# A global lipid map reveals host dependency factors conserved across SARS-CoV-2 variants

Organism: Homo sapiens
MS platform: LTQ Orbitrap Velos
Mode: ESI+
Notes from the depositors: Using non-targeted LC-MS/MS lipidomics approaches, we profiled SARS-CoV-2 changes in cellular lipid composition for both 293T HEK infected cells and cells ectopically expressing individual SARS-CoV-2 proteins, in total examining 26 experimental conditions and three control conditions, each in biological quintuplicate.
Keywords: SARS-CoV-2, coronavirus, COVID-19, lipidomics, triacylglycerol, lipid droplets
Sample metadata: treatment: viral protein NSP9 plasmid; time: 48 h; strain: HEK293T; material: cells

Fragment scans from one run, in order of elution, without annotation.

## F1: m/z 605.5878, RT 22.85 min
mz_array = [265.319, 267.329, 299.294, 300.260, 341.363, 346.415, 569.735, 570.635, 587.838, 588.627]
intensity_array = [265, 103, 7896, 364, 614, 6626, 645, 10000, 921, 7646]

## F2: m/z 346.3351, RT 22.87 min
mz_array = [81.106, 95.113, 97.103, 121.073, 135.169, 149.085, 158.208, 254.314, 271.331, 272.330]
intensity_array = [1127, 991, 996, 1798, 2184, 1676, 734, 5669, 1716, 10000]

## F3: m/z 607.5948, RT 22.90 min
mz_array = [120.911, 183.903, 198.009, 382.253, 439.204, 457.937, 473.365, 495.268, 551.332, 572.553]
intensity_array = [370, 377, 367, 364, 1075, 354, 361, 10000, 6787, 591]

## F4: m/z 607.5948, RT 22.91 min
mz_array = [299.256, 300.317, 301.283, 346.419, 347.383, 348.348, 551.310, 572.559, 589.607, 590.599]
intensity_array = [2260, 3420, 2085, 1906, 3516, 2656, 8379, 10000, 1862, 8262]

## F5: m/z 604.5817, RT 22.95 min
mz_array = [264.244, 265.242, 282.247, 299.216, 345.359, 569.570, 574.629, 586.058, 586.690, 587.553]
intensity_array = [10000, 705, 1323, 6133, 4395, 8345, 1580, 1333, 9546, 7910]

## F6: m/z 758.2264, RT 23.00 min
mz_array = [149.046, 167.057, 221.086, 225.044, 239.097, 281.053, 299.064, 355.072, 359.031, 415.039]
intensity_array = [5215, 2588, 2913, 3137, 2849, 3687, 10000, 3655, 7456, 4441]

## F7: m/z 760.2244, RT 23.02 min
mz_array = [149.046, 184.074, 299.064, 300.064, 301.061, 355.072, 359.031, 361.028, 415.039, 417.037]
intensity_array = [2330, 10000, 4604, 1830, 2239, 1818, 2496, 2073, 1694, 2311]

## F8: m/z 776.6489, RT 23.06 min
mz_array = [183.959, 184.983, 186.017, 414.265, 465.251, 483.094, 635.563, 653.557, 733.432, 734.176]
intensity_array = [10000, 2163, 696, 450, 146, 317, 1059, 367, 6416, 142]

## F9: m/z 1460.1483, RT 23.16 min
mz_array = [730.578, 991.796, 1115.753, 1125.842, 1159.774, 1173.035, 1441.381, 1442.727]
intensity_array = [528, 4641, 2544, 5581, 1472, 2639, 3806, 10000]

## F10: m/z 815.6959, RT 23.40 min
mz_array = [184.008, 185.014, 186.006, 754.613, 755.446, 756.506, 796.737, 797.695]
intensity_array = [10000, 2856, 592, 169, 414, 449, 580, 2290]

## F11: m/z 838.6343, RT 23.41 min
mz_array = [146.983, 633.585, 652.603, 653.608, 654.611, 655.558, 777.599, 778.604, 779.563, 838.635]
intensity_array = [10000, 4041, 475, 1626, 5039, 4866, 291, 2156, 1897, 752]

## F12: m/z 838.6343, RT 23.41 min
mz_array = [633.558, 653.746, 654.732, 655.612, 777.030, 777.909, 778.738, 779.433, 780.113]
intensity_array = [163, 123, 399, 1853, 195, 2195, 8516, 10000, 5762]

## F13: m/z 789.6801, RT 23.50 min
mz_array = [184.026, 185.023, 186.049, 505.480, 533.489, 601.581, 643.660, 665.667, 770.710, 771.709]
intensity_array = [10000, 2126, 812, 354, 217, 145, 105, 269, 161, 1390]

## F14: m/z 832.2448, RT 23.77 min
mz_array = [149.046, 184.075, 221.086, 225.045, 239.097, 281.053, 299.064, 355.072, 359.031, 415.039]
intensity_array = [1717, 3148, 2504, 1308, 2455, 1770, 4299, 10000, 2134, 2299]

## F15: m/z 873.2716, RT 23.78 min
mz_array = [120.967, 146.982, 164.009, 184.075, 709.613, 710.620, 731.598, 732.602, 788.560, 829.574]
intensity_array = [5396, 2200, 10000, 1346, 3499, 2280, 9893, 8003, 2401, 1360]

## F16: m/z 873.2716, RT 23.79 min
mz_array = [731.657, 732.657, 788.690, 790.651, 813.549, 814.698, 815.692, 829.596, 830.652, 854.805]
intensity_array = [8169, 4858, 903, 1216, 4167, 2300, 616, 10000, 3257, 679]

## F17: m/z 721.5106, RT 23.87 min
mz_array = [184.074, 185.077, 292.238, 339.333, 437.205, 486.516, 508.406, 543.711, 547.344, 575.644]
intensity_array = [10000, 1396, 550, 562, 928, 554, 527, 584, 573, 545]

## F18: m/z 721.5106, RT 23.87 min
mz_array = [183.956, 185.075, 465.401, 575.406, 580.565, 597.450, 639.445, 661.470, 702.823, 703.665]
intensity_array = [10000, 1535, 1627, 1314, 5076, 1951, 1508, 3158, 3200, 5317]

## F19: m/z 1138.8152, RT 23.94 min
mz_array = [632.888, 633.815, 634.636, 1053.745, 1056.700, 1070.567, 1078.680, 1080.653, 1120.673, 1121.614]
intensity_array = [1885, 1678, 2293, 7061, 2256, 1482, 4246, 2034, 10000, 2338]

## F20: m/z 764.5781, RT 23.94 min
mz_array = [95.086, 97.065, 97.102, 102.128, 146.983, 184.075, 185.078, 600.611, 640.604, 746.544]
intensity_array = [309, 308, 286, 2300, 6753, 1005, 399, 585, 10000, 792]

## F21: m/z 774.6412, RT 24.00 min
mz_array = [183.977, 478.381, 490.411, 491.442, 516.340, 517.409, 534.359, 600.611, 601.458, 633.626]
intensity_array = [10000, 337, 387, 450, 233, 298, 558, 225, 555, 1534]

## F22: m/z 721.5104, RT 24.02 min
mz_array = [95.975, 113.862, 184.074, 185.077, 249.860, 437.209, 487.990, 597.945, 629.117, 674.098]
intensity_array = [594, 556, 10000, 1326, 559, 591, 534, 602, 603, 796]

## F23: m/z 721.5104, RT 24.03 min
mz_array = [184.079, 437.308, 580.473, 597.641, 623.536, 636.443, 639.453, 663.384, 702.676, 703.617]
intensity_array = [10000, 3471, 2410, 2553, 4238, 2135, 2124, 2447, 1815, 5404]

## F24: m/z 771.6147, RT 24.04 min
mz_array = [195.050, 489.378, 490.366, 515.400, 577.536, 599.517, 600.525, 711.566, 712.630, 771.608]
intensity_array = [644, 6084, 413, 3667, 693, 4749, 410, 416, 303, 10000]

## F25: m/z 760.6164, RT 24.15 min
mz_array = [183.980, 364.247, 365.251, 368.289, 369.313, 392.294, 393.285, 394.256, 619.516, 742.586]
intensity_array = [2620, 2727, 3369, 3232, 2069, 6172, 10000, 5566, 2134, 4585]

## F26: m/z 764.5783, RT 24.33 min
mz_array = [495.368, 496.397, 623.564, 640.632, 643.538, 644.595, 665.687, 666.591, 745.590, 746.622]
intensity_array = [2244, 2559, 3210, 5630, 2356, 4246, 3989, 10000, 2671, 5425]

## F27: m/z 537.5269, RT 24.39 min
mz_array = [113.077, 127.109, 155.148, 169.161, 225.276, 239.253, 257.252, 263.304, 281.247, 297.276]
intensity_array = [1218, 1632, 3018, 2346, 2896, 2241, 767, 3765, 10000, 4050]

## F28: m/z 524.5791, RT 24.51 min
mz_array = [268.297, 269.338, 296.316, 506.592, 507.547, 524.583]
intensity_array = [1475, 182, 1720, 3320, 1058, 10000]

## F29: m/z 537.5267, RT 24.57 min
mz_array = [137.122, 141.174, 155.189, 225.162, 239.286, 257.240, 263.274, 281.289, 282.215, 519.506]
intensity_array = [393, 1884, 2131, 2954, 1465, 638, 2971, 10000, 902, 1033]

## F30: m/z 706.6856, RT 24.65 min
mz_array = [184.074, 227.151, 323.960, 357.361, 424.732, 424.870, 454.229, 470.773, 580.374, 585.653]
intensity_array = [10000, 529, 824, 531, 565, 579, 1063, 585, 1846, 548]

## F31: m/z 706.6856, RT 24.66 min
mz_array = [184.155, 454.456, 579.480, 580.460, 630.784, 646.572, 648.610, 670.600, 675.815, 688.634]
intensity_array = [6985, 1919, 2574, 10000, 7373, 973, 2869, 851, 5776, 3504]

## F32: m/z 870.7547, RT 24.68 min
mz_array = [184.012, 614.666, 632.039, 632.669, 650.570, 794.665, 810.640, 811.828, 812.658, 813.324]
intensity_array = [2360, 153, 287, 1644, 1041, 10000, 240, 1194, 3457, 269]

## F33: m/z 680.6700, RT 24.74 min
mz_array = [359.355, 414.811, 561.486, 583.517, 604.632, 620.573, 622.601, 661.867, 662.770, 663.593]
intensity_array = [2436, 1032, 5688, 4581, 1208, 6176, 3454, 1500, 7854, 10000]

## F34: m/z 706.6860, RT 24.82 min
mz_array = [184.074, 337.359, 346.662, 356.356, 376.256, 461.542, 493.928, 570.895, 580.364, 584.608]
intensity_array = [10000, 465, 444, 477, 473, 459, 475, 482, 674, 526]

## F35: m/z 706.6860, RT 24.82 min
mz_array = [184.014, 454.247, 565.714, 579.364, 580.478, 646.687, 670.668, 675.677, 688.696, 689.589]
intensity_array = [6462, 1825, 1161, 2743, 7575, 1092, 1156, 3452, 10000, 1873]

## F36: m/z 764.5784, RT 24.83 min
mz_array = [94.905, 102.128, 184.075, 185.077, 316.228, 607.083, 640.604, 705.646, 743.863, 746.546]
intensity_array = [641, 10000, 1425, 640, 670, 703, 910, 671, 848, 2954]

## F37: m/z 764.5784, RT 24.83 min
mz_array = [426.463, 623.513, 640.681, 663.518, 704.646, 705.595, 706.686, 745.608, 746.648, 748.528]
intensity_array = [1120, 1290, 1897, 902, 1322, 1067, 957, 4722, 10000, 1265]

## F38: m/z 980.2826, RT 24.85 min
mz_array = [149.046, 221.085, 225.044, 239.096, 281.052, 285.011, 299.063, 341.020, 355.072, 359.031]
intensity_array = [5796, 4202, 5557, 4980, 4746, 3853, 10000, 3201, 6763, 9863]

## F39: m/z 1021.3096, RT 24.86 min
mz_array = [666.716, 740.694, 840.125, 866.896, 880.812, 886.514, 904.658, 963.778, 1003.897, 1004.914]
intensity_array = [1586, 1525, 1947, 1597, 2040, 1793, 1718, 10000, 2856, 1904]

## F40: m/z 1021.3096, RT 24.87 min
mz_array = [430.184, 710.601, 711.588, 837.739, 853.497, 939.326, 961.715, 962.764, 1002.975, 1003.981]
intensity_array = [4517, 4302, 5008, 2651, 4284, 5220, 8466, 4443, 10000, 3298]

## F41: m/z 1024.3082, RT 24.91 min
mz_array = [146.983, 184.074, 258.937, 426.041, 453.377, 723.892, 818.713, 822.507, 840.698, 841.698]
intensity_array = [2833, 10000, 773, 647, 985, 1054, 1111, 668, 2004, 1100]

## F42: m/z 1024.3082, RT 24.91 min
mz_array = [571.536, 839.847, 840.796, 841.835, 879.948, 963.285, 964.636, 965.752, 1006.965, 1007.569]
intensity_array = [240, 395, 2020, 281, 351, 425, 10000, 2888, 390, 278]

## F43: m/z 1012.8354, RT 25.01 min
mz_array = [832.740, 927.586, 930.815, 944.814, 952.722, 953.657, 954.757, 969.788, 994.362, 995.117]
intensity_array = [4406, 4841, 6145, 10000, 4574, 6756, 9052, 3908, 6434, 8470]

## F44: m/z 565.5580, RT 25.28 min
mz_array = [127.128, 141.182, 155.129, 169.147, 183.169, 239.267, 253.206, 281.225, 297.285, 309.263]
intensity_array = [2167, 2489, 3291, 3206, 2766, 2308, 4766, 2438, 4695, 10000]

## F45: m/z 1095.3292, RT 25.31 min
mz_array = [441.183, 812.564, 875.878, 928.789, 956.933, 1014.800, 1035.840, 1036.503, 1038.036, 1078.826]
intensity_array = [4395, 4221, 4128, 4712, 5024, 7026, 8037, 6523, 4875, 10000]

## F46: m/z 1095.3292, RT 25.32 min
mz_array = [757.473, 784.846, 785.951, 786.601, 875.612, 955.588, 1010.860, 1035.696, 1036.938, 1078.908]
intensity_array = [6457, 5494, 7865, 10000, 5629, 8422, 7081, 8103, 5208, 6525]

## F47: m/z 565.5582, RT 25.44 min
mz_array = [169.090, 239.272, 253.272, 281.254, 282.295, 291.268, 297.280, 299.343, 309.242, 547.447]
intensity_array = [1959, 1606, 1917, 5103, 1548, 2886, 2686, 1779, 10000, 2015]

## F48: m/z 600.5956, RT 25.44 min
mz_array = [175.207, 263.141, 265.284, 313.384, 319.245, 321.263, 339.372, 542.520, 582.499, 583.479]
intensity_array = [2283, 6406, 4338, 2627, 5072, 2432, 1933, 2314, 10000, 9530]

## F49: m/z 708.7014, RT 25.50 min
mz_array = [359.395, 431.510, 472.301, 544.306, 632.632, 648.569, 650.730, 651.516, 690.812, 691.601]
intensity_array = [3568, 2601, 1722, 1564, 3964, 2937, 10000, 1950, 3099, 3383]

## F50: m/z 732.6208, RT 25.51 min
mz_array = [102.985, 120.996, 184.074, 193.018, 228.174, 323.980, 494.403, 672.628, 674.637, 678.584]
intensity_array = [1305, 5059, 10000, 660, 166, 212, 226, 2927, 1164, 168]

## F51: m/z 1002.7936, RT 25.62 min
mz_array = [504.357, 656.702, 738.572, 819.832, 920.851, 934.733, 983.741, 984.777, 985.666, 1002.803]
intensity_array = [1440, 871, 3125, 1812, 1372, 1378, 4745, 3846, 1230, 10000]

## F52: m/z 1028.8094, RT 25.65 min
mz_array = [504.395, 746.596, 764.594, 845.827, 946.805, 967.934, 968.814, 969.693, 998.692, 1010.855]
intensity_array = [7240, 2809, 10000, 3769, 3972, 2245, 9607, 4520, 3079, 3720]

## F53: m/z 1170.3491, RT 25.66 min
mz_array = [855.913, 895.987, 1039.147, 1050.904, 1051.655, 1053.936, 1111.830, 1125.363, 1131.029, 1153.825]
intensity_array = [6440, 4497, 4995, 6855, 4888, 5132, 10000, 4839, 5605, 7407]

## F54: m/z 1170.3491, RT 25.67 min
mz_array = [822.759, 888.941, 1024.882, 1025.825, 1051.698, 1052.783, 1102.315, 1150.775, 1152.019, 1153.033]
intensity_array = [4393, 4087, 4475, 10000, 7637, 5015, 4518, 3874, 4243, 6435]

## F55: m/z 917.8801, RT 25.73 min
mz_array = [268.271, 338.398, 580.558, 605.839, 618.554, 899.823]
intensity_array = [107, 162, 177, 10000, 281, 1554]

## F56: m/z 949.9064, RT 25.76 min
mz_array = [132.066, 268.302, 338.307, 399.360, 400.364, 605.602, 606.604, 949.908]
intensity_array = [216, 714, 1665, 10000, 110, 7397, 122, 387]

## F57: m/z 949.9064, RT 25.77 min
mz_array = [268.311, 338.357, 399.651, 605.562, 606.182, 931.854]
intensity_array = [315, 129, 10000, 4907, 6460, 180]

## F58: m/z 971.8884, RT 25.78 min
mz_array = [634.685, 840.906, 841.922, 895.964, 896.908, 939.973, 940.971, 953.980, 955.061]
intensity_array = [314, 459, 134, 304, 124, 10000, 4930, 378, 342]

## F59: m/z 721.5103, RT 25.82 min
mz_array = [184.074, 397.293, 580.733, 581.547, 597.639, 623.475, 639.318, 663.433, 702.714, 703.607]
intensity_array = [5147, 10000, 3576, 4235, 2785, 2890, 3538, 4719, 4105, 6914]

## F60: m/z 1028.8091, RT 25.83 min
mz_array = [746.624, 764.654, 946.785, 968.802, 969.849, 970.809, 982.795, 996.794, 998.703, 1010.907]
intensity_array = [3557, 7069, 6121, 4968, 2571, 3817, 2844, 3756, 7757, 10000]

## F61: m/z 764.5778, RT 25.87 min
mz_array = [491.430, 497.607, 551.635, 623.478, 663.303, 706.602, 721.576, 745.526, 746.587, 748.559]
intensity_array = [553, 2301, 338, 785, 573, 347, 411, 1714, 10000, 473]

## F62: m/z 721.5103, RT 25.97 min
mz_array = [184.142, 397.319, 601.570, 623.500, 639.172, 660.801, 663.560, 702.644, 703.653, 704.705]
intensity_array = [7571, 10000, 3074, 3592, 2312, 2357, 4603, 3852, 8960, 4231]

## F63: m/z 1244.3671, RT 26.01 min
mz_array = [685.532, 775.598, 880.928, 896.777, 924.639, 1037.835, 1159.320, 1209.912, 1215.835, 1226.839]
intensity_array = [5035, 6715, 6750, 10000, 7736, 5142, 7743, 6535, 7465, 9854]

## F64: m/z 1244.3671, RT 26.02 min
mz_array = [633.550, 905.306, 923.001, 923.955, 924.723, 1000.587, 1162.938, 1200.316, 1226.208, 1227.172]
intensity_array = [2389, 2829, 7636, 10000, 5199, 3325, 4333, 2905, 9176, 8560]

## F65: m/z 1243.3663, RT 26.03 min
mz_array = [904.546, 922.774, 923.719, 964.795, 1174.717, 1183.030, 1184.009, 1224.092, 1224.976, 1225.978]
intensity_array = [2602, 6895, 5813, 2432, 2763, 2252, 3121, 2380, 9181, 10000]

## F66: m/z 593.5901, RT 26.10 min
mz_array = [155.142, 225.283, 263.318, 281.334, 309.319, 327.334, 337.382, 353.374, 511.475, 575.624]
intensity_array = [2199, 3023, 2041, 4450, 10000, 2690, 2791, 3561, 2003, 3667]

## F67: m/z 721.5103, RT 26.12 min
mz_array = [184.088, 364.398, 397.394, 519.569, 595.471, 639.443, 661.791, 663.325, 702.702, 703.737]
intensity_array = [7109, 4544, 4889, 3084, 3719, 3903, 2892, 4188, 5560, 10000]

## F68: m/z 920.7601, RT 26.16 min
mz_array = [491.542, 497.344, 498.388, 573.456, 638.513, 639.495, 788.562, 838.819, 861.148, 861.762]
intensity_array = [2456, 2136, 2205, 1686, 2214, 3842, 5130, 2143, 4758, 10000]

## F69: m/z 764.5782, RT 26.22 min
mz_array = [465.354, 467.297, 493.400, 519.374, 521.404, 547.460, 575.462, 603.495, 746.564, 747.586]
intensity_array = [10000, 1938, 5186, 1396, 2642, 1495, 2261, 1897, 1957, 2432]

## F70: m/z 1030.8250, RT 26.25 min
mz_array = [504.510, 748.761, 766.690, 847.841, 948.785, 962.742, 970.833, 971.839, 972.857, 1012.630]
intensity_array = [3476, 2769, 10000, 1970, 8429, 6605, 6568, 2120, 1872, 1517]

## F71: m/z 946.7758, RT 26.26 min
mz_array = [461.257, 491.367, 507.360, 599.507, 759.671, 769.777, 787.819, 887.870, 913.921, 928.800]
intensity_array = [2733, 4430, 5600, 10000, 4222, 3100, 3936, 3237, 2789, 7937]

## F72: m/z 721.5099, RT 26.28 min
mz_array = [184.084, 366.327, 397.291, 437.206, 581.393, 595.408, 661.506, 663.353, 702.751, 703.618]
intensity_array = [7855, 2548, 5704, 2698, 3057, 10000, 3255, 4459, 5396, 6413]

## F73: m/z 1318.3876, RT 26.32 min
mz_array = [327.753, 929.935, 1268.204, 1272.567, 1275.604, 1301.467]
intensity_array = [9243, 5435, 10000, 4617, 2427, 7500]

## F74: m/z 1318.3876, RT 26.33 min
mz_array = [954.722, 1037.745, 1047.034, 1164.554, 1258.817, 1267.201, 1275.164, 1300.338]
intensity_array = [515, 7924, 3036, 10000, 1723, 2517, 7471, 6296]

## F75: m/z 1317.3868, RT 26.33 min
mz_array = [358.267, 912.788, 917.677, 938.489, 940.935, 1063.169, 1083.354, 1175.277, 1299.157, 1314.968]
intensity_array = [4387, 2678, 3450, 5768, 3179, 10000, 3989, 2406, 8090, 6208]

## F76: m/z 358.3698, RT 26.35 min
mz_array = [107.938, 238.186, 266.151, 267.983, 297.368, 298.299, 315.276, 340.350, 341.310, 358.374]
intensity_array = [456, 579, 873, 730, 683, 719, 1419, 9760, 865, 10000]

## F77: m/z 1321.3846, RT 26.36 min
mz_array = [933.424, 968.186, 1021.523, 1188.788, 1262.106, 1276.349, 1279.608, 1303.203, 1303.885]
intensity_array = [412, 4412, 2515, 3564, 1772, 998, 914, 10000, 1126]

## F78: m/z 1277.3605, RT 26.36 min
mz_array = [281.036, 325.127, 343.091, 355.079, 356.140, 429.042, 430.015, 503.070, 504.170, 505.196]
intensity_array = [3293, 1843, 1897, 10000, 6514, 8716, 4895, 4033, 1976, 2145]

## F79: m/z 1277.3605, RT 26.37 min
mz_array = [281.004, 282.028, 325.064, 340.970, 355.045, 356.160, 429.141, 430.130, 503.169, 504.171]
intensity_array = [4534, 5000, 4644, 6517, 10000, 4007, 8302, 7617, 9275, 4336]

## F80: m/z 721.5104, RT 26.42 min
mz_array = [184.079, 365.361, 397.312, 465.185, 579.636, 595.364, 661.439, 663.452, 702.736, 703.650]
intensity_array = [6689, 3457, 4494, 3210, 3714, 3743, 5672, 8575, 4655, 10000]

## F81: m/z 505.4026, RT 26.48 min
mz_array = [253.086, 421.082, 437.240, 445.419, 447.293, 477.423, 486.838, 487.450, 488.484, 496.672]
intensity_array = [2896, 1676, 3035, 2166, 4661, 2423, 2251, 10000, 5649, 2489]

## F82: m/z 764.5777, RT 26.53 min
mz_array = [465.422, 467.472, 491.265, 493.453, 495.453, 521.472, 704.738, 745.660, 746.571, 747.610]
intensity_array = [1902, 1721, 1908, 2656, 3220, 1687, 1247, 1514, 10000, 1442]

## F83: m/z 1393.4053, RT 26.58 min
mz_array = [972.915, 1084.020, 1260.970, 1261.618, 1297.868, 1311.036, 1318.531, 1349.380, 1375.204, 1376.241]
intensity_array = [866, 2319, 1861, 1341, 1679, 2747, 3160, 4030, 6878, 10000]

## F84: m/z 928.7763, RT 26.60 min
mz_array = [645.616, 672.749, 690.732, 741.707, 770.694, 868.816, 882.738, 910.689, 911.694, 928.770]
intensity_array = [1183, 616, 614, 717, 896, 732, 1808, 3718, 935, 10000]

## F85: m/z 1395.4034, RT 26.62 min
mz_array = [938.791, 1335.483, 1372.020, 1376.907, 1378.192]
intensity_array = [1250, 1812, 1504, 10000, 2127]

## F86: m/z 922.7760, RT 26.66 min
mz_array = [439.415, 467.442, 493.459, 507.381, 575.522, 591.481, 735.646, 763.537, 863.633, 922.777]
intensity_array = [1261, 4609, 1299, 1302, 4473, 1108, 1985, 1597, 7466, 10000]

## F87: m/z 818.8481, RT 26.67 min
mz_array = [533.578, 551.550, 552.192, 605.584, 800.829]
intensity_array = [203, 10000, 6743, 1842, 177]

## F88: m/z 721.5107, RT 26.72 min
mz_array = [184.059, 338.335, 356.342, 364.450, 396.452, 597.447, 661.462, 663.684, 702.693, 703.711]
intensity_array = [3788, 3810, 3680, 2804, 2656, 2809, 5914, 3771, 7062, 10000]

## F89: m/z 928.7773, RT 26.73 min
mz_array = [504.513, 645.696, 664.626, 741.617, 770.534, 868.790, 869.908, 882.765, 910.698, 911.753]
intensity_array = [1608, 1966, 1877, 1611, 1647, 1536, 1796, 10000, 8716, 3250]

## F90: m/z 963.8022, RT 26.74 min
mz_array = [881.587, 885.756, 903.742, 904.746, 905.609, 927.932, 928.746, 929.458, 946.023, 946.797]
intensity_array = [435, 468, 1090, 1112, 419, 1615, 5443, 558, 3526, 10000]

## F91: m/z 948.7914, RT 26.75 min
mz_array = [491.220, 493.471, 497.386, 507.271, 509.425, 601.516, 761.725, 772.675, 789.652, 889.763]
intensity_array = [4322, 3848, 2458, 2444, 2827, 10000, 4701, 2245, 3141, 3784]

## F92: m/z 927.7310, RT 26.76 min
mz_array = [643.543, 645.271, 671.542, 740.661, 769.709, 867.800, 868.697, 881.735, 909.764, 910.783]
intensity_array = [1953, 1359, 1053, 945, 797, 1658, 3842, 10000, 2200, 1759]

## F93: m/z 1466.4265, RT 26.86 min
mz_array = [877.527, 968.537, 1056.630, 1210.546, 1229.961, 1284.474, 1308.196, 1397.898, 1408.571, 1422.166]
intensity_array = [4610, 8177, 2234, 1388, 1082, 5362, 4613, 8618, 1484, 10000]

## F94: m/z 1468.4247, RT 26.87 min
mz_array = [847.661, 875.520, 921.435, 957.866, 1028.854, 1214.938, 1345.114, 1400.134, 1417.068, 1451.234]
intensity_array = [1262, 10000, 1947, 1408, 1937, 1441, 1483, 2600, 2748, 4257]

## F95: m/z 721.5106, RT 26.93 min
mz_array = [184.048, 366.375, 581.517, 639.417, 653.277, 661.521, 663.236, 702.799, 703.670, 704.657]
intensity_array = [10000, 5205, 2955, 5942, 3087, 4571, 5071, 7089, 5871, 2612]

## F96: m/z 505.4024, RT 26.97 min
mz_array = [252.979, 388.985, 403.358, 422.964, 437.236, 445.236, 447.326, 486.848, 487.490, 488.426]
intensity_array = [5249, 1655, 2119, 2422, 2644, 2800, 2419, 5537, 10000, 4819]

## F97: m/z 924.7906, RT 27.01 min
mz_array = [467.308, 491.314, 493.317, 509.386, 577.485, 593.478, 737.624, 747.583, 748.630, 865.701]
intensity_array = [10000, 1570, 2172, 4585, 5059, 3960, 2539, 2245, 5029, 1708]

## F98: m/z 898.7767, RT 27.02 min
mz_array = [467.355, 551.450, 599.515, 600.544, 601.508, 722.706, 863.816, 881.066, 881.773, 898.772]
intensity_array = [537, 1055, 731, 2363, 2773, 321, 479, 1331, 10000, 1448]

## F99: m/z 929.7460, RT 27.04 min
mz_array = [184.074, 185.078, 501.225, 769.609, 770.596, 771.612, 787.614, 788.616, 789.616, 911.717]
intensity_array = [10000, 681, 423, 1047, 643, 2542, 829, 889, 2668, 678]

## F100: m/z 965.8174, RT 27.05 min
mz_array = [146.982, 311.898, 653.579, 673.944, 674.824, 760.724, 782.721, 787.860, 852.783, 906.716]
intensity_array = [10000, 2711, 2435, 2335, 2690, 5142, 8213, 2349, 2617, 5042]

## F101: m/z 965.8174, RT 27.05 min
mz_array = [782.814, 824.977, 880.652, 906.029, 906.759, 907.589, 922.814, 930.901, 947.984, 948.811]
intensity_array = [1723, 591, 371, 2628, 10000, 510, 451, 513, 851, 645]

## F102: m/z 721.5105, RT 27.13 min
mz_array = [184.032, 364.413, 365.450, 397.324, 595.198, 638.896, 661.086, 663.379, 702.753, 703.724]
intensity_array = [7149, 4653, 2409, 5245, 2335, 2320, 4858, 4862, 8706, 10000]

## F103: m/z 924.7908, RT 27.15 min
mz_array = [439.353, 467.341, 483.338, 493.382, 509.387, 577.501, 653.435, 737.587, 765.688, 766.614]
intensity_array = [1964, 6758, 3022, 2827, 3279, 10000, 2120, 4866, 1486, 1575]

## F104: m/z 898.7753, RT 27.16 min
mz_array = [439.303, 467.324, 483.307, 551.443, 599.519, 601.659, 627.494, 711.655, 881.584, 898.776]
intensity_array = [1895, 6094, 3770, 10000, 1578, 1908, 1665, 2225, 6436, 6602]

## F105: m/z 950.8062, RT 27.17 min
mz_array = [465.414, 493.364, 509.390, 603.511, 605.509, 763.666, 773.631, 791.726, 792.715, 891.664]
intensity_array = [2942, 9800, 5664, 10000, 2362, 5107, 2089, 2253, 2235, 5122]

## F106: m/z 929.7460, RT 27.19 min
mz_array = [184.074, 185.078, 229.048, 323.977, 681.713, 766.224, 774.037, 843.146, 874.576, 911.679]
intensity_array = [10000, 991, 609, 643, 632, 865, 667, 678, 654, 1063]

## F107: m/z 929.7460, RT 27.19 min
mz_array = [658.561, 741.580, 742.537, 743.660, 770.726, 771.657, 787.661, 883.765, 911.772, 912.663]
intensity_array = [892, 1151, 2829, 1127, 1621, 3210, 2624, 10000, 3844, 883]

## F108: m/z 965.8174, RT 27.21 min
mz_array = [635.551, 679.798, 782.799, 803.137, 906.600, 907.752, 921.730, 930.991, 947.746, 948.800]
intensity_array = [975, 976, 2512, 1364, 10000, 1022, 1046, 923, 2650, 4203]

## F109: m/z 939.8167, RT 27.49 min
mz_array = [341.420, 575.804, 653.718, 655.422, 683.703, 879.824, 881.888, 921.473, 922.227, 939.825]
intensity_array = [640, 214, 1170, 356, 506, 1296, 414, 468, 378, 10000]

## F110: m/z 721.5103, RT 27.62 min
mz_array = [184.075, 366.344, 397.310, 437.331, 639.480, 660.819, 661.674, 663.571, 702.744, 703.805]
intensity_array = [9825, 5655, 6197, 3453, 5513, 4174, 6530, 10000, 6656, 7423]

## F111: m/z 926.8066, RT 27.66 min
mz_array = [465.336, 467.349, 483.327, 495.379, 578.848, 579.531, 739.592, 908.970, 909.858, 926.815]
intensity_array = [1256, 4709, 2017, 1704, 2164, 10000, 2325, 2433, 6270, 6440]

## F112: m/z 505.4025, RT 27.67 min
mz_array = [123.116, 252.935, 417.238, 420.306, 433.306, 445.245, 447.338, 448.360, 487.504, 488.596]
intensity_array = [1394, 6797, 2617, 1851, 2273, 2561, 2361, 1550, 10000, 2433]

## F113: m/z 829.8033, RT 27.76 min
mz_array = [523.767, 524.548, 569.112, 570.488, 571.268, 812.642]
intensity_array = [10000, 124, 102, 9482, 4636, 838]

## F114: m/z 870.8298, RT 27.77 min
mz_array = [573.529, 586.748, 599.788, 613.483, 617.621, 744.803, 810.985, 851.756, 852.958, 853.848]
intensity_array = [4652, 2969, 2567, 2739, 2808, 2437, 2778, 7532, 10000, 6013]

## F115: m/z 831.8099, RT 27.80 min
mz_array = [523.521, 524.503, 525.510, 569.766, 570.620, 571.600, 572.565, 573.229, 813.657, 814.807]
intensity_array = [1049, 2578, 2369, 168, 3069, 10000, 9980, 271, 240, 767]

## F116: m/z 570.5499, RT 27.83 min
mz_array = [123.143, 135.056, 137.077, 149.071, 225.158, 254.280, 272.300, 299.238, 328.367, 496.556]
intensity_array = [548, 961, 632, 710, 4534, 2186, 10000, 1417, 1395, 848]

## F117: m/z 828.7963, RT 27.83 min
mz_array = [523.587, 545.575, 546.559, 569.873, 571.554, 572.564, 573.535, 599.593, 600.564, 828.805]
intensity_array = [1569, 1170, 466, 10000, 2394, 888, 582, 1571, 674, 1071]

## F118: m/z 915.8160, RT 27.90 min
mz_array = [93.872, 184.075, 341.354, 377.831, 629.596, 761.919, 788.052, 807.579, 904.543, 912.876]
intensity_array = [3147, 6082, 10000, 3234, 6862, 3111, 3628, 3703, 2998, 3464]
